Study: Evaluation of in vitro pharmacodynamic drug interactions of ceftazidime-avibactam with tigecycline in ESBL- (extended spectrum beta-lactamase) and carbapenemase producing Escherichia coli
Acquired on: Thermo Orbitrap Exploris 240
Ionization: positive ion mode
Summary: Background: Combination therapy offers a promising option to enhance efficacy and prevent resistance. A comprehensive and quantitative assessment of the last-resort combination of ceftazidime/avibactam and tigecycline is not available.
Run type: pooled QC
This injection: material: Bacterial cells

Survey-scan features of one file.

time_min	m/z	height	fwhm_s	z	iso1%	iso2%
11.47	440.237	1.1e6	17	2	56	-
11.47	277.127	6.5e5	12	-	-	-
11.48	476.282	5.4e6	8	1	19	4
11.48	376.171	8.6e5	7	1	13	-
11.48	356.192	8.4e5	12	1	20	-
11.48	408.222	5.9e5	9	2	53	-
11.48	312.166	5.6e5	11	-	-	-
11.50	278.153	8.9e5	10	-	-	-
11.50	100.076	8.7e5	192	-	-	-
11.51	472.214	1.4e6	6	1	14	-
11.51	440.166	9.5e5	6	1	24	-
11.51	517.225	7.3e5	10	1	24	-
11.51	402.246	6.3e5	14	1	22	-
11.51	259.129	5.6e5	8	1	26	23
11.51	644.335	5.6e5	7	1	24	-
11.51	601.793	5.5e5	7	-	-	-
11.53	643.352	8.4e5	7	1	25	-
11.53	564.238	7.1e5	10	-	-	-
11.54	485.235	1.5e6	13	-	-	-
11.54	253.085	7.2e5	18	-	-	-
11.54	802.843	5.8e5	11	1	41	-
11.54	632.335	5.8e5	7	1	39	-
11.54	133.061	5.8e5	6	-	-	-
11.54	76.039	5.6e5	50	-	-	-
11.54	296.109	5.6e5	7	-	-	-
11.56	519.386	2.9e6	8	1	27	-
11.56	602.325	1.4e6	8	1	27	-
11.56	282.178	1.3e6	10	1	13	-
11.56	147.113	1.0e6	18	-	-	-
11.56	84.081	6.5e5	16	-	-	-
11.58	597.334	4.7e6	8	1	30	5
11.58	242.186	4.6e6	12	1	12	-
11.58	261.194	3.2e6	11	1	7	-
11.58	542.256	1.8e6	13	1	26	7
11.58	207.097	9.8e5	8	1	11	-
11.58	86.095	7.8e5	12	-	-	-
11.58	129.102	7.7e5	8	-	-	-
11.58	65.050	7.2e5	12	-	-	-
11.58	373.244	5.6e5	11	1	25	-
11.59	554.304	1.7e6	8	1	26	-
11.59	379.208	9.2e5	9	1	17	-
11.59	630.272	8.4e5	9	-	-	-
11.61	166.086	6.0e6	40	-	-	-
11.61	294.167	1.5e6	12	-	-	-
11.61	416.166	6.1e5	7	-	-	-
11.62	70.065	4.1e6	11	-	-	-
11.62	104.070	2.7e6	61	-	-	-
11.62	810.361	2.4e6	11	1	40	-
11.62	205.082	2.3e6	7	1	8	-
11.62	352.063	8.7e5	7	-	-	-
11.62	248.124	6.5e5	8	-	-	-
11.62	416.261	5.7e5	7	-	-	-
11.64	357.249	1.2e6	15	1	28	-
11.64	514.286	5.6e5	6	1	24	-
11.65	271.090	4.4e6	6	1	9	-
11.65	150.058	3.4e6	5	1	9	-
11.65	148.060	2.2e6	18	-	-	-
11.65	497.208	1.6e6	5	1	25	-
11.65	250.105	1.3e6	5	-	-	-
11.65	287.064	8.0e5	6	-	-	-
11.67	375.223	4.7e6	6	1	17	-
11.67	74.060	1.4e6	28	-	-	-
11.68	417.245	2.5e6	9	1	20	-
11.68	504.277	2.4e6	8	1	24	-
11.68	213.087	7.8e5	5	-	-	-
11.70	497.282	2.3e6	6	1	22	-
11.70	347.229	1.5e6	9	-	-	-
11.70	350.155	1.0e6	6	1	15	-
11.71	118.086	4.5e6	14	-	-	-
11.71	249.145	3.0e6	7	2	19	-
11.71	418.218	2.2e6	8	1	21	-
11.71	573.250	8.5e5	9	1	29	-
11.71	189.087	7.7e5	8	-	-	-
11.71	187.071	7.0e5	10	-	-	-
11.71	594.790	5.6e5	8	2	60	-
11.73	86.096	4.8e6	13	-	-	-
11.73	150.058	3.3e6	9	-	-	-
11.73	72.081	3.0e6	8	-	-	-
11.73	362.155	1.8e6	13	1	17	-
11.73	317.145	1.1e6	7	1	14	-
11.73	257.161	1.1e6	7	2	27	-
11.73	374.155	9.3e5	7	1	16	-
11.74	295.095	5.8e6	6	1	11	4
11.74	471.292	1.0e6	10	-	-	-
11.74	376.171	1.0e6	7	1	20	-
11.74	192.086	9.0e5	9	-	-	-
11.74	189.134	5.9e5	8	-	-	-
11.76	299.100	6.2e6	9	1	11	2
11.76	184.073	2.5e6	13	1	5	-
11.76	553.290	1.3e6	9	2	52	-
11.76	331.234	1.2e6	10	1	20	-
11.76	346.221	1.0e6	5	-	-	-
11.76	226.082	5.6e5	10	-	-	-
11.77	70.029	1.1e6	4	-	-	-
11.77	373.171	9.0e5	6	-	-	-
11.77	544.319	6.4e5	6	1	23	-
11.79	74.023	4.8e6	6	-	-	-
11.79	416.159	2.5e6	6	1	22	8
11.79	453.031	1.2e6	6	1	10	-
11.79	319.993	1.2e6	7	-	-	-
11.79	138.058	7.5e5	7	-	-	-
11.80	235.092	2.7e6	6	1	12	-
11.80	156.072	1.3e6	5	-	-	-
11.80	427.182	7.7e5	15	-	-	-
11.82	306.159	5.3e6	10	1	12	5
11.84	111.074	9.5e5	13	-	-	-
11.84	460.251	7.3e5	7	1	22	-
11.84	217.082	6.0e5	11	-	-	-
11.85	156.079	4.7e6	4	1	6	-
11.85	156.083	6.1e5	5	-	-	-
11.87	156.072	1.7e6	11	-	-	-
11.87	156.081	1.4e6	5	1	20	72
11.88	86.096	4.0e6	4	-	-	-
11.88	526.297	7.1e5	7	1	31	-
11.88	156.049	6.5e5	6	-	-	-
11.88	156.102	5.5e5	6	-	-	-
11.90	294.167	4.0e6	13	1	13	-
11.90	274.195	8.5e5	7	-	-	-
11.90	448.182	6.1e5	10	-	-	-
11.91	118.086	4.5e6	12	-	-	-
11.91	72.081	3.4e6	15	-	-	-
11.91	150.058	3.4e6	9	-	-	-
11.91	120.065	3.1e6	30	-	-	-
11.91	156.081	1.9e6	13	-	-	-
11.91	163.071	1.3e6	7	-	-	-
11.91	170.045	5.4e5	6	-	-	-
11.93	205.082	3.8e6	6	1	7	-
11.93	275.184	2.4e6	8	-	-	-
11.93	187.071	6.7e5	6	-	-	-
11.93	280.149	6.1e5	6	-	-	-
11.93	115.088	5.7e5	14	-	-	-
11.94	157.074	2.3e6	13	1	8	-
11.94	70.064	1.0e6	9	-	-	-
11.94	821.425	7.1e5	13	-	-	-
11.96	235.119	4.2e6	8	1	12	-
11.96	175.144	2.7e6	7	1	11	-
11.96	254.127	8.9e5	8	1	17	-
11.97	411.216	4.2e6	18	2	38	-
11.97	375.235	8.8e5	14	-	-	-
11.97	414.271	8.8e5	11	1	24	-
11.99	86.096	4.9e6	14	-	-	-
11.99	331.233	1.4e6	6	1	16	-
11.99	498.303	7.2e5	6	1	32	-
12.00	90.055	3.1e6	29	-	-	-
12.00	469.276	1.0e6	8	1	21	-
12.02	189.160	6.0e6	6	1	9	-
12.02	84.081	1.2e6	6	-	-	-
12.02	84.079	1.2e6	7	-	-	-
12.02	228.170	8.1e5	8	-	-	-
12.02	84.080	7.3e5	12	-	-	-
12.04	491.355	4.7e6	6	1	22	3
12.04	247.178	3.4e6	7	1	6	9
12.04	129.102	1.8e6	7	1	7	-
12.04	491.198	7.6e5	6	-	-	-
12.04	61.546	7.3e5	7	-	-	-
12.05	362.155	4.8e6	6	1	18	-
12.05	150.058	3.3e6	7	-	-	-
12.07	246.174	2.2e6	7	-	-	-
12.07	643.340	1.7e6	8	1	31	-
12.08	423.223	1.3e6	7	1	17	-
12.10	299.100	6.2e6	9	1	11	-
12.11	341.218	1.9e6	14	1	22	-
12.11	259.092	1.8e6	9	-	-	-
12.11	187.071	8.0e5	6	-	-	-
12.11	479.224	7.7e5	15	-	-	-
12.11	574.318	5.5e5	7	1	30	-
12.13	226.082	4.6e6	7	1	9	-
12.13	446.260	1.1e6	18	1	26	-
12.13	182.092	1.1e6	7	1	12	-
12.14	86.096	4.7e6	4	-	-	-
12.16	303.202	5.0e6	7	1	15	-
12.16	74.060	1.2e6	44	-	-	-
12.16	136.589	9.0e5	5	-	-	-
12.17	407.697	5.7e5	8	2	53	-
12.17	267.109	5.4e5	9	-	-	-
12.19	558.251	8.6e5	6	1	25	-
12.19	586.318	6.6e5	8	1	24	-
12.20	72.081	3.3e6	36	-	-	-
12.20	497.259	8.8e5	7	2	39	-
12.22	317.218	4.0e6	6	1	15	-
12.22	150.058	3.2e6	6	-	-	-
12.22	449.187	8.8e5	6	1	21	-
12.23	436.208	2.7e6	10	2	38	-
12.23	373.171	1.4e6	6	1	13	-
12.23	328.185	1.1e6	7	2	26	-
12.23	333.192	7.1e5	7	-	-	-
12.27	274.171	6.1e5	4	-	-	-
12.28	257.074	6.6e5	7	-	-	-
12.28	234.108	6.3e5	7	-	-	-
12.30	400.230	3.5e6	8	1	17	-
12.30	217.082	2.1e6	6	1	9	-
12.30	72.079	1.1e6	8	-	-	-
12.30	68.547	8.6e5	8	-	-	-
12.30	361.219	6.3e5	8	-	-	-
12.30	175.119	5.7e5	9	-	-	-
12.31	547.367	3.6e6	6	1	24	4
12.33	274.178	2.8e6	8	-	-	-
12.33	296.169	6.4e5	8	-	-	-
12.36	322.187	5.9e6	6	1	16	-
12.36	86.096	4.9e6	15	-	-	-
12.36	695.340	1.8e6	16	2	78	-
12.36	193.082	1.5e6	5	-	-	-
12.36	404.202	6.9e5	6	1	27	-
12.36	170.092	5.7e5	9	-	-	-
12.37	407.229	4.2e6	6	1	23	-
12.37	90.055	3.1e6	8	-	-	-
12.37	421.186	1.1e6	6	1	17	-
12.37	310.187	5.7e5	7	-	-	-
12.39	365.185	1.2e6	6	1	16	-
12.39	561.780	9.0e5	11	-	-	-
12.39	442.240	6.5e5	6	-	-	-
12.40	460.313	3.9e6	8	1	24	3
12.40	348.232	6.9e5	8	-	-	-
12.40	343.209	6.6e5	6	-	-	-
12.42	267.134	2.7e6	6	1	16	-
12.42	767.403	8.8e5	7	1	39	-
12.42	429.245	7.2e5	10	1	20	-
12.44	136.589	1.8e6	3	-	-	-
12.44	241.082	1.2e6	5	1	11	-
12.44	542.256	1.0e6	6	-	-	-
12.44	299.085	8.5e5	6	-	-	-
12.44	525.769	8.2e5	11	2	46	-
12.44	553.198	5.9e5	5	-	-	-
12.45	362.155	3.2e6	6	1	21	-
12.45	176.055	1.4e6	6	-	-	-
12.45	133.584	8.8e5	6	-	-	-
12.45	267.158	8.6e5	10	-	-	-
12.45	226.155	8.1e5	9	1	13	-
12.45	88.039	6.9e5	8	-	-	-
12.47	278.663	1.9e6	7	2	29	-
12.47	497.259	1.4e6	10	2	54	-
12.47	161.128	1.0e6	6	-	-	-
12.48	150.058	3.7e6	32	-	-	-
12.48	227.114	1.9e6	9	1	11	-
12.48	120.081	1.5e6	55	-	-	-
12.48	556.319	5.6e5	7	1	27	-
12.50	166.086	5.9e6	89	-	-	-
12.50	294.181	5.0e6	6	1	15	-
12.50	118.086	4.6e6	17	-	-	-
12.50	70.065	4.5e6	54	-	-	-
12.50	90.055	3.4e6	7	-	-	-
12.50	120.065	2.8e6	56	-	-	-
12.50	104.070	2.8e6	15	-	-	-
12.50	432.172	5.5e5	6	-	-	-
12.51	175.119	2.3e6	7	-	-	-
12.51	378.150	2.0e6	7	1	16	-
12.51	273.169	1.9e6	6	-	-	-
12.53	137.091	1.2e6	7	-	-	-
12.53	129.102	8.3e5	12	-	-	-
12.54	191.066	1.8e6	6	-	-	-
12.54	84.081	6.1e5	28	-	-	-
12.54	355.124	5.7e5	6	-	-	-
12.56	228.170	3.4e6	8	1	11	-
12.56	147.113	1.1e6	13	-	-	-
12.56	72.079	1.1e6	7	-	-	-
12.56	403.230	1.1e6	6	1	20	-
12.56	382.172	7.3e5	14	-	-	-
12.56	420.222	6.7e5	10	2	41	-
12.58	217.082	5.1e6	6	1	9	-
12.58	372.224	3.8e6	10	1	18	-
12.58	235.092	2.6e6	6	1	11	-
12.58	247.178	2.3e6	7	-	-	-
12.58	517.772	2.2e6	6	2	42	-
12.59	404.202	2.0e6	6	1	16	-
12.59	562.277	1.2e6	12	2	59	-
12.59	348.140	9.8e5	6	1	20	-
12.59	303.202	9.2e5	7	-	-	-
12.59	360.140	7.3e5	5	1	24	-
12.64	373.171	6.5e5	6	1	22	-
12.64	400.230	5.5e5	8	-	-	-
12.65	192.086	2.2e6	9	1	9	-
12.65	218.066	6.2e5	5	-	-	-
12.65	415.211	5.5e5	8	2	46	-
12.67	532.267	8.2e5	10	2	54	-
12.68	386.240	7.3e5	8	1	22	-
12.68	456.724	6.7e5	6	2	44	-
12.68	485.235	5.5e5	11	-	-	-
12.70	425.262	2.8e6	11	1	20	-
12.70	395.203	1.5e6	7	1	18	-
12.70	334.180	1.3e6	10	2	31	-
12.70	157.108	1.1e6	5	2	13	-
12.70	483.243	9.0e5	15	2	43	-
12.70	727.888	7.1e5	10	2	86	-
12.70	245.113	6.0e5	11	-	-	-
12.71	104.070	2.1e6	10	-	-	-
12.71	314.171	6.0e5	9	1	18	-
12.71	213.633	5.5e5	7	-	-	-
12.73	402.187	4.8e6	8	1	17	-
12.73	188.176	3.2e6	7	1	10	-
12.73	102.055	8.0e5	153	-	-	-
12.73	247.140	5.9e5	6	-	-	-
12.74	411.223	5.3e6	7	1	22	3
12.74	244.159	1.5e6	7	-	-	-
12.74	386.132	9.8e5	9	1	16	-
12.74	519.259	8.2e5	13	2	52	-
12.74	329.193	7.3e5	7	1	15	-
12.76	347.229	7.0e5	9	1	22	-
12.76	625.809	6.1e5	10	1	31	-
12.77	226.155	4.8e6	7	1	12	-
12.77	245.163	2.5e6	7	1	9	6
12.77	506.245	1.1e6	5	1	22	-
12.77	61.042	5.4e5	6	-	-	-
12.79	70.064	1.4e6	7	-	-	-
12.79	122.586	1.0e6	7	-	-	-
12.79	303.112	7.8e5	7	-	-	-
12.79	227.139	5.9e5	18	-	-	-
12.79	487.323	5.6e5	6	1	29	-
12.81	70.065	4.5e6	27	-	-	-
12.81	407.196	2.1e6	8	1	20	5
12.81	235.092	1.4e6	8	-	-	-
12.81	415.219	8.5e5	6	1	24	-
12.81	540.179	5.4e5	6	-	-	-
12.82	74.060	9.4e5	24	-	-	-
12.82	590.788	7.5e5	10	2	53	-
12.82	262.139	7.3e5	7	-	-	-
12.84	104.070	2.1e6	45	-	-	-
12.84	421.186	2.1e6	7	1	16	-
12.84	367.197	1.5e6	6	1	19	-
12.84	267.109	1.1e6	9	1	14	-
12.84	532.283	8.8e5	7	-	-	-
12.85	393.180	6.1e5	6	-	-	-
12.87	212.066	6.5e5	7	-	-	-
12.90	245.077	1.4e6	6	1	12	-
12.91	150.058	3.0e6	12	-	-	-
12.91	386.214	1.9e6	6	1	16	-
12.91	416.748	7.2e5	8	2	37	-
12.91	258.145	5.5e5	7	-	-	-
12.93	374.215	1.2e6	5	-	-	-
12.93	311.123	1.1e6	6	1	18	-
12.94	310.187	4.3e6	5	1	14	-
12.94	158.092	1.7e6	3	-	-	-
12.94	285.203	1.4e6	5	-	-	-
12.94	227.114	1.2e6	7	1	11	8
12.94	278.153	8.0e5	5	-	-	-
12.94	221.077	7.3e5	7	-	-	-
12.98	364.135	7.7e5	7	-	-	-
12.98	175.107	5.9e5	7	-	-	-
12.98	688.375	5.4e5	10	-	-	-
12.99	60.055	6.9e5	4	-	-	-
13.01	523.342	5.1e6	5	1	17	-
13.01	157.108	1.7e6	7	-	-	-
13.01	697.453	1.7e6	6	1	29	-
13.01	130.097	1.6e6	8	-	-	-
13.01	197.101	1.0e6	9	-	-	-
13.01	355.250	7.8e5	6	-	-	-
13.01	512.293	6.0e5	7	-	-	-
13.02	150.058	3.1e6	9	-	-	-
13.02	371.212	6.7e5	6	-	-	-
13.04	175.125	1.8e6	7	-	-	-
13.04	115.086	8.0e5	19	-	-	-
13.04	180.135	7.6e5	9	-	-	-
13.05	70.065	4.1e6	4	1	7	-
13.05	72.081	2.9e6	7	-	-	-
13.05	399.238	2.4e6	8	-	-	-
13.05	175.088	1.4e6	9	1	8	-
13.05	175.151	9.8e5	8	-	-	-
13.05	112.087	5.7e5	10	-	-	-
13.07	171.149	1.1e6	6	-	-	-
13.08	176.116	5.2e6	6	-	-	-
13.10	86.096	4.5e6	10	-	-	-
13.10	633.338	5.5e5	12	2	59	-
13.10	421.186	5.5e5	6	1	19	-
13.11	70.065	3.8e6	12	-	-	-
13.11	285.084	1.4e6	8	1	9	-
13.13	131.129	1.8e6	4	-	-	-
13.13	401.214	1.0e6	6	1	17	-
13.13	201.111	7.9e5	6	2	23	-
13.13	429.245	6.5e5	8	-	-	-
13.14	86.096	4.7e6	5	-	-	-
13.14	150.058	3.1e6	18	-	-	-
13.14	416.166	8.4e5	6	1	23	-
13.14	416.225	8.1e5	11	-	-	-
13.16	72.081	3.2e6	16	-	-	-
13.16	106.050	8.5e5	34	-	-	-
13.16	479.724	7.0e5	9	2	60	-
13.16	569.759	6.7e5	8	2	43	-
13.16	84.079	6.5e5	6	-	-	-
13.17	311.173	1.1e6	5	-	-	-
13.17	372.224	7.2e5	8	-	-	-
13.19	244.165	5.4e6	17	1	13	-
13.19	303.112	2.1e6	6	1	14	-
13.19	272.171	1.9e6	16	-	-	-
13.21	569.777	1.0e6	10	2	49	-
13.21	256.645	8.8e5	7	-	-	-
13.21	373.232	6.2e5	6	2	44	-
13.22	86.096	4.6e6	3	-	-	-
13.22	512.282	1.1e6	8	1	20	-
13.24	358.208	1.7e6	12	1	19	-
13.24	161.128	5.7e5	5	-	-	-
13.25	346.208	2.6e6	7	1	19	-
13.25	157.108	1.7e6	5	-	-	-
13.25	213.098	1.5e6	7	1	10	-
13.25	103.123	1.4e6	4	-	-	-
13.25	147.136	1.0e6	6	-	-	-
13.25	655.340	6.7e5	9	-	-	-
13.25	130.082	5.8e5	7	-	-	-
13.25	313.209	5.5e5	4	-	-	-
13.27	284.171	9.1e5	9	1	13	-
13.27	286.151	6.3e5	7	-	-	-
13.28	136.106	1.7e6	9	-	-	-
